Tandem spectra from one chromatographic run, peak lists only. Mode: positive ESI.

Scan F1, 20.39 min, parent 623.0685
# m/z|Rel. Int.
175.034|17.9
186.968|5.5
246.925|5.3
248.986|4.6
274.932|4.7
285.012|4.2
287.949|5.8
288.930|4.1
289.939|7.8
290.924|4.8
311.947|5.9
329.952|4.6
331.955|9.4
333.953|6.0
351.962|12.0
393.968|24.2
411.973|5.3
413.973|13.2
415.970|16.8
455.991|14.9
457.986|8.5
475.989|18.6
477.987|37.4
478.990|6.8
540.005|100.0
541.002|7.8
558.012|29.5
559.021|6.0

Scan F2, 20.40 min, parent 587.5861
# m/z|Rel. Int.
95.086|11.8
126.947|11.5
131.005|10.9
132.986|15.5
140.068|19.3
158.019|11.2
162.010|11.2
175.033|100.0
191.010|20.6
199.057|13.6
216.050|13.8
233.047|11.6
245.079|14.5
247.192|15.8
251.030|20.9
259.009|11.2
262.958|12.5
274.256|12.5
293.137|12.6
311.001|18.3
327.066|14.6
339.176|11.2
349.200|12.2
529.026|17.9
557.975|12.5
558.023|17.3
584.923|18.2
585.208|14.6

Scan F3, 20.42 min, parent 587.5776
# m/z|Rel. Int.
140.064|21.8
148.953|9.8
154.967|9.6
164.929|9.5
169.125|9.5
173.088|10.0
175.033|100.0
176.040|9.3
207.111|11.9
221.121|8.8
230.109|8.9
232.025|8.5
258.952|10.7
263.144|8.4
277.148|8.6
286.975|8.8
327.088|15.4
361.264|8.3
408.120|9.5
439.969|8.5
457.313|9.5
475.030|9.1
498.260|9.4
521.797|8.2
558.025|16.6
562.804|11.5
584.219|8.3
584.405|10.7

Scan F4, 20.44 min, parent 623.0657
# m/z|Rel. Int.
175.031|4.1
204.973|8.2
248.981|4.1
269.938|4.3
287.949|4.1
288.927|4.0
289.945|6.8
290.927|8.0
309.950|6.1
331.950|16.7
333.956|3.8
351.954|6.7
353.951|4.8
354.943|4.3
373.964|6.0
393.968|17.3
395.963|6.3
411.992|4.2
413.979|16.2
415.971|11.3
455.992|23.9
457.982|6.9
475.991|18.1
477.989|38.2
478.983|5.3
540.006|100.0
541.004|11.5
558.017|23.3

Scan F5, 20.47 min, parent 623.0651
# m/z|Rel. Int.
125.992|4.7
204.973|7.3
269.941|4.7
287.950|5.4
290.928|5.2
311.949|5.0
329.953|4.9
331.955|14.3
333.949|5.3
351.957|11.3
352.949|5.3
353.955|4.8
373.962|5.6
393.970|18.0
395.968|6.7
413.976|17.1
415.972|15.5
455.986|16.7
457.983|8.6
475.994|29.0
477.988|32.5
540.007|100.0
541.008|11.9
558.017|34.2
559.013|4.4

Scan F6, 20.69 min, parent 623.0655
# m/z|Rel. Int.
125.992|3.7
269.935|4.8
287.944|6.3
289.944|7.3
290.929|4.4
309.952|3.8
329.964|3.6
331.954|13.2
349.963|4.0
351.959|7.3
352.943|5.5
353.957|4.6
373.966|4.8
391.974|4.0
393.969|27.1
395.965|4.0
413.975|15.5
415.973|12.2
416.961|3.9
455.988|17.5
457.985|6.0
475.995|26.3
477.988|39.8
478.985|4.2
540.005|100.0
541.006|9.4
558.015|29.2
559.017|3.6

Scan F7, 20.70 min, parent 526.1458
# m/z|Rel. Int.
103.034|8.7
152.056|100.0
153.043|9.8
155.060|11.2
165.078|8.2
176.052|13.4
184.998|9.3
194.022|9.0
194.063|29.9
203.093|8.3
213.012|9.6
242.065|11.9
247.117|8.2
254.030|8.4
260.077|9.3
279.049|9.5
296.096|11.0
306.104|8.0
313.118|8.0
314.113|34.3
322.171|8.5
328.169|8.8
401.695|8.2
427.326|21.3
437.045|9.5
464.727|8.0
474.089|7.8
487.954|9.1

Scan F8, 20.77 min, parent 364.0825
# m/z|Rel. Int.
97.996|8.9
135.030|16.8
152.057|100.0
152.095|5.9
152.150|13.5
155.994|6.5
168.091|8.6
174.899|5.7
183.111|10.1
207.931|5.6
233.046|6.1
247.036|7.9
254.965|8.9
256.018|7.4
260.895|5.4
262.888|5.5
263.968|8.1
265.131|5.3
273.904|7.2
281.077|10.8
301.988|5.8
304.918|5.8
306.923|6.5
312.961|7.3
325.200|6.7
327.918|5.5
334.812|8.2
353.846|5.7

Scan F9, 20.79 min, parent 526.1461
# m/z|Rel. Int.
97.011|4.4
148.071|4.0
152.056|100.0
153.064|6.2
164.052|7.0
176.056|19.0
194.070|34.0
202.078|4.9
206.069|4.2
213.017|8.4
218.065|4.9
223.070|4.0
230.066|8.6
236.077|4.8
242.062|4.0
248.091|5.2
270.008|4.2
278.090|14.1
279.091|6.0
296.102|17.8
297.103|4.3
312.092|4.1
314.110|66.1
314.187|4.4
315.109|10.7
316.122|6.2
445.341|4.9
501.895|4.0

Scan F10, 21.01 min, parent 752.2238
# m/z|Rel. Int.
95.021|8.1
148.076|10.0
152.063|76.1
152.110|7.8
153.064|11.3
176.069|8.5
186.137|8.0
194.076|11.3
227.075|20.8
296.116|17.6
314.128|100.0
314.178|7.1
315.117|12.0
355.081|8.2
439.501|7.1
443.018|7.2
488.933|7.4
513.669|8.2
576.648|7.1
581.934|9.0
602.051|9.1
609.906|8.8
622.076|10.8
623.065|11.5
643.587|8.8
677.845|7.6
687.486|8.8
733.971|10.3

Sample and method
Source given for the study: Colostethus panamansis
Mass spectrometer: maXis
Study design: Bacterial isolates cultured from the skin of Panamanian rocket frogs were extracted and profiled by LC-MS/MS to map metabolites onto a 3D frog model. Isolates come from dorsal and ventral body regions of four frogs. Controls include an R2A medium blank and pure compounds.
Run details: extract: ethyl acetate; setting: ventral skin; medium: R2A broth
Data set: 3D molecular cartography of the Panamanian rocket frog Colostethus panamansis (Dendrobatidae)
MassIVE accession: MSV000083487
